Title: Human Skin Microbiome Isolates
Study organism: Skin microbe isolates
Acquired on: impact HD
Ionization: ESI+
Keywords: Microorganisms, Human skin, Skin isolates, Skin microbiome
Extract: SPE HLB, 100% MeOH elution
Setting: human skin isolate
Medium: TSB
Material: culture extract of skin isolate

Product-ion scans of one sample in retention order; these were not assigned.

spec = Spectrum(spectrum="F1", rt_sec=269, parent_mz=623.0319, mass=[125.965,269.923,287.934,289.930,290.915,291.926,329.948,331.943,333.938,349.955,351.950,353.946,373.956,393.963,395.961,413.971,415.966,455.982,457.979,475.989,477.985,478.983,540.004,541.006,558.015,623.031], abundance=[421,514,461,856,478,527,481,1343,372,382,881,517,520,2545,399,1575,1485,2132,655,2350,3876,401,10000,962,3238,8748])

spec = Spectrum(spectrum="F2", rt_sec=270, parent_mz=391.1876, mass=[120.055,126.996,154.993,170.988,181.046,191.032,195.026,197.109,211.061,212.064,227.056,303.092,318.120,335.120,336.127,359.158,360.161,361.157,374.183,375.186,376.182,389.212,391.187], abundance=[307,291,648,371,293,401,326,393,2347,925,1041,342,1599,2549,453,4514,1749,477,9678,2979,807,660,10000])

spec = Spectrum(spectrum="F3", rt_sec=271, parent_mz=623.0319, mass=[269.923,287.935,289.931,290.916,291.926,329.947,331.944,333.939,349.956,351.950,353.947,373.957,391.968,393.963,395.958,413.970,415.967,455.982,457.976,475.989,477.986,478.982,540.004,541.005,558.015,623.031], abundance=[481,447,724,490,416,466,1330,442,371,941,515,420,372,2379,417,1587,1391,1979,565,2236,3748,397,10000,888,3416,8880])

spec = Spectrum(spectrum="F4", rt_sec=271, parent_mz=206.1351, mass=[77.005,79.021,103.024,105.040,106.043], abundance=[498,1022,1592,10000,674])

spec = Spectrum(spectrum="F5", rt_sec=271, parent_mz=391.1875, mass=[84.048,110.042,120.052,129.074,130.975,147.057,148.989,157.081,163.089,166.999,176.988,195.063,197.118,211.061,227.059,335.120,359.160,360.159,374.183,375.189,389.212], abundance=[1113,1511,1304,1399,1543,1352,1272,1065,1479,1129,1447,1336,1511,2686,1352,2973,2941,1987,10000,4660,4691])

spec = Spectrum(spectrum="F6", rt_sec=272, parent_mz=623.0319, mass=[255.098,269.922,275.105,283.094,287.934,289.931,290.914,291.926,303.101,329.947,331.944,333.940,344.166,351.950,353.947,372.163,373.956,393.963,413.970,415.967,455.983,457.979,475.989,477.985,540.004,541.006,558.015,623.032], abundance=[484,529,766,646,451,700,517,416,1194,469,1346,433,1320,865,481,577,533,2465,1532,1398,1894,707,2373,3871,10000,971,3357,8412])

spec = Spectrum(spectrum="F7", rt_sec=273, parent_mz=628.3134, mass=[70.030,119.058,135.055,218.080,229.137,246.076,247.107,255.098,256.100,275.104,276.107,283.094,284.096,303.101,304.104,328.171,344.166,345.169,372.162,373.165,400.158,401.160,600.318], abundance=[459,447,304,1608,1220,683,1470,2766,457,4680,1053,5708,1088,10000,2390,351,9858,2532,4324,1321,1882,553,620])

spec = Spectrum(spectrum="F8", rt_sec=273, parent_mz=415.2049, mass=[91.023,107.056,117.041,119.058,120.061,133.039,135.054], abundance=[448,1099,330,10000,1371,337,1326])

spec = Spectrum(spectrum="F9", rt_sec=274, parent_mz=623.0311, mass=[269.922,287.936,289.931,290.914,291.925,303.100,329.947,331.944,344.166,351.950,353.946,393.963,395.960,413.970,415.965,455.982,457.978,475.990,477.985,478.984,540.004,541.006,558.015,623.031], abundance=[442,458,804,439,438,560,395,1295,566,926,472,2194,446,1594,1435,2192,654,2334,4098,418,10000,932,3418,9327])

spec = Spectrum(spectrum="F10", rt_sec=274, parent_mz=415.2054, mass=[104.030,107.056,119.058,120.062,133.039,135.054,136.058,268.119], abundance=[356,937,10000,1532,309,1547,306,356])

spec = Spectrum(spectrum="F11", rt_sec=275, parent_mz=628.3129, mass=[70.029,119.057,120.053,129.076,218.079,229.137,246.075,247.106,255.098,263.124,275.104,276.107,283.094,284.099,303.100,304.104,328.170,344.166,345.169,372.162,373.166,375.191,376.193,400.159,401.162,600.314,601.318,625.040], abundance=[499,424,380,339,1599,1106,834,1236,2507,362,4534,1006,5181,1226,9756,2336,336,10000,2549,4106,1205,1355,479,1664,593,797,469,432])

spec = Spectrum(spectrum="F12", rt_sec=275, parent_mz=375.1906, mass=[154.993,179.031,195.064,211.060,212.064,287.097,302.122,319.125,343.163,344.166,345.163,358.187,359.191,360.187,375.190], abundance=[511,1026,539,1907,350,399,775,1132,7505,2075,441,10000,2961,694,9346])

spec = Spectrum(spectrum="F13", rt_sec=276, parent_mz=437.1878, mass=[70.030,110.042,129.076,358.188,375.190,397.173,398.176,412.178,415.185,416.191,421.181,435.268,437.188], abundance=[412,302,313,467,1396,10000,1897,400,2113,406,467,328,5796])

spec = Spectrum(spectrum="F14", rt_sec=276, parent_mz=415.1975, mass=[70.028,86.063,91.022,103.024,105.039,107.056,110.041,119.057,120.060,129.075,130.974,135.054,136.056,166.999,209.070,358.186,375.192,375.229,413.283], abundance=[686,497,322,630,479,1022,516,10000,1188,723,640,1505,437,433,322,552,539,318,414])

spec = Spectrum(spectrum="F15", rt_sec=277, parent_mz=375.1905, mass=[154.992,179.031,195.064,211.060,212.065,287.098,302.121,319.125,343.163,344.167,345.164,358.187,359.190,360.188,375.190], abundance=[524,936,461,2028,334,370,725,1119,6948,1840,410,9751,2825,625,10000])

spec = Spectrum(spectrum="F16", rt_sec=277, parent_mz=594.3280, mass=[70.030,130.038,153.042,184.092,213.121,221.111,229.137,241.117,242.121,249.107,250.111,269.114,270.118,294.180,310.180,311.184,338.176,339.179,366.171,367.175,397.174,566.330], abundance=[645,380,442,1021,1006,1199,673,5322,842,2842,649,10000,1974,305,7905,1771,3257,941,1051,465,419,443])

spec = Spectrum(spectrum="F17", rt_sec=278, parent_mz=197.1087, mass=[70.029,72.046,82.035,92.989,95.018,98.029,98.942,100.044,111.999,121.005,124.084,125.042,126.051,130.977,135.064,137.080,141.116,153.042,154.049,169.113,195.094,197.108], abundance=[4421,813,476,529,476,5332,476,1606,542,1487,5425,555,939,456,450,661,1454,1461,10000,2722,628,3423])

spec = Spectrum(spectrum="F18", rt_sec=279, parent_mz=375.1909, mass=[154.993,179.032,195.064,211.061,287.097,302.122,319.125,343.163,344.167,345.165,358.187,359.191,360.187,375.191], abundance=[603,1057,574,1771,363,734,1062,7705,2108,484,10000,2871,717,8945])

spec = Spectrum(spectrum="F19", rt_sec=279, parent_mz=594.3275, mass=[70.029,129.074,153.043,184.091,213.121,221.113,229.138,241.117,242.122,249.108,250.111,269.114,270.118,310.179,311.183,338.175,339.177,366.173,367.176,566.333], abundance=[963,351,574,961,1088,1009,717,4246,1198,2781,498,10000,2271,7290,1406,3162,867,979,331,323])

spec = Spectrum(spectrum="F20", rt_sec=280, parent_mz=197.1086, mass=[68.015,70.029,72.045,82.031,98.029,98.944,100.044,112.001,124.085,126.050,137.044,141.114,149.080,151.099,153.044,153.114,154.050,155.055,169.111,195.092,197.108], abundance=[453,3914,1417,370,5254,875,453,443,4216,495,714,1522,344,375,1016,563,10000,521,3105,850,2230])

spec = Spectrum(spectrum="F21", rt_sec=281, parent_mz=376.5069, mass=[110.041,120.052,121.074,129.075,130.975,148.988,154.994,166.038,167.003,195.061,209.079,211.062,211.125,212.064,223.030,231.113,235.111,249.116,302.126,318.227,319.124,343.163,344.162,357.264,358.187,359.134,359.190,360.192], abundance=[1304,628,468,971,2134,1594,539,634,836,409,409,2252,782,516,2642,711,646,516,1090,1173,1837,4035,800,522,10000,450,2672,705])

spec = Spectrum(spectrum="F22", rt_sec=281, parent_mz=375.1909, mass=[86.064,110.043,119.058,120.053,129.074,130.975,133.079,148.989,154.994,167.001,179.030,195.059,209.074,211.060,212.061,223.032,267.927,302.126,318.231,319.130,343.161,344.165,358.189,359.189,360.188,375.188], abundance=[614,774,460,481,997,4771,684,2581,1046,1841,774,467,495,1388,537,1444,558,969,488,872,7021,1458,9448,1702,530,10000])

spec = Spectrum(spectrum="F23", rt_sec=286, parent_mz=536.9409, mass=[70.029,84.049,120.051,129.076,169.111,197.108,211.125,226.138,263.125,405.158,423.166,443.171,461.184,462.186,463.187,479.194,480.200,535.245], abundance=[362,422,499,667,351,371,309,576,968,451,411,1115,10000,2583,462,4277,758,517])

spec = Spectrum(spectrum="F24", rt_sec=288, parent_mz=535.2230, mass=[70.029,84.048,86.028,86.065,110.042,116.043,120.052,129.076,130.976,136.052,143.060,166.999,169.111,226.140,263.124,264.130,369.136,405.158,406.155,423.167,443.175,461.183,462.186,463.186,479.194,480.199,533.323,533.375], abundance=[613,778,404,591,639,481,643,1543,872,665,400,458,739,413,659,413,578,1586,552,1405,2363,10000,2761,878,2408,888,594,1572])

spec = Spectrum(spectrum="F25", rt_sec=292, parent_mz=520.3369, mass=[70.030,86.064,104.077,124.973,129.074,184.052,185.056,337.262,502.320,520.336], abundance=[436,797,2339,567,321,10000,707,323,352,1085])

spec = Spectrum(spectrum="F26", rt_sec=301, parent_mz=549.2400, mass=[86.026,110.041,112.053,129.074,130.976,143.057,146.954,148.988,169.076,183.130,211.126,223.031,229.137,401.161,414.227,419.170,421.165,437.182,457.190,458.197,475.199,476.204,477.198,493.210,494.216,495.216,547.212,547.358], abundance=[578,502,502,537,881,590,881,519,455,958,999,619,829,823,601,1622,519,1985,3911,1431,10000,3181,1022,3123,1063,450,881,4548])

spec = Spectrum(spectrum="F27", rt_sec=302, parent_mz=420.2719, mass=[82.946,88.973,106.988,109.077,112.962,119.983,122.000,130.975,132.020,133.008,148.987,160.015,166.999,179.015,180.020,181.012,196.044,211.125,247.919,250.239,266.236,289.929,299.246,312.240,331.938,344.216,393.960,413.971], abundance=[624,698,644,773,1593,2542,739,5615,868,1254,5742,678,2690,10000,888,624,1722,1152,712,597,1654,651,1633,1661,712,1484,685,657])

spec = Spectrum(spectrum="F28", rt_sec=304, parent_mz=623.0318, mass=[125.965,269.922,274.919,287.934,289.931,290.915,291.926,311.937,329.947,331.943,333.939,351.951,353.948,373.957,391.969,393.963,395.960,413.970,415.965,455.983,457.979,475.990,477.985,478.985,540.004,541.007,558.016,623.031], abundance=[400,475,387,470,808,462,519,404,448,1480,382,1001,505,439,336,2552,487,1626,1472,2157,633,2339,3800,337,10000,927,3077,7845])

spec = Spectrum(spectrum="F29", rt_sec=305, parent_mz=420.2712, mass=[84.048,88.973,95.052,106.987,112.962,119.983,122.001,130.976,133.005,148.988,160.019,167.002,178.032,179.015,180.019,181.015,196.044,211.128,223.039,242.235,266.232,312.245,313.258,344.215,351.947,360.240,393.966,413.966], abundance=[1208,1075,1522,1293,1220,4180,1075,10000,1183,6147,1389,4250,822,8262,1087,1099,2766,3250,822,1002,1111,3853,1014,1957,1449,966,1208,1281])

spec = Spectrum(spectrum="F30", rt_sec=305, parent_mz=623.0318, mass=[269.923,274.919,287.934,289.930,290.915,311.936,329.948,331.944,351.951,353.947,373.958,393.963,395.960,413.971,415.966,455.982,457.977,475.990,477.985,478.982,540.004,541.007,558.015,623.032], abundance=[482,355,457,709,488,392,497,1304,973,500,445,2447,513,1601,1341,2164,596,2604,3990,382,10000,781,3282,8269])
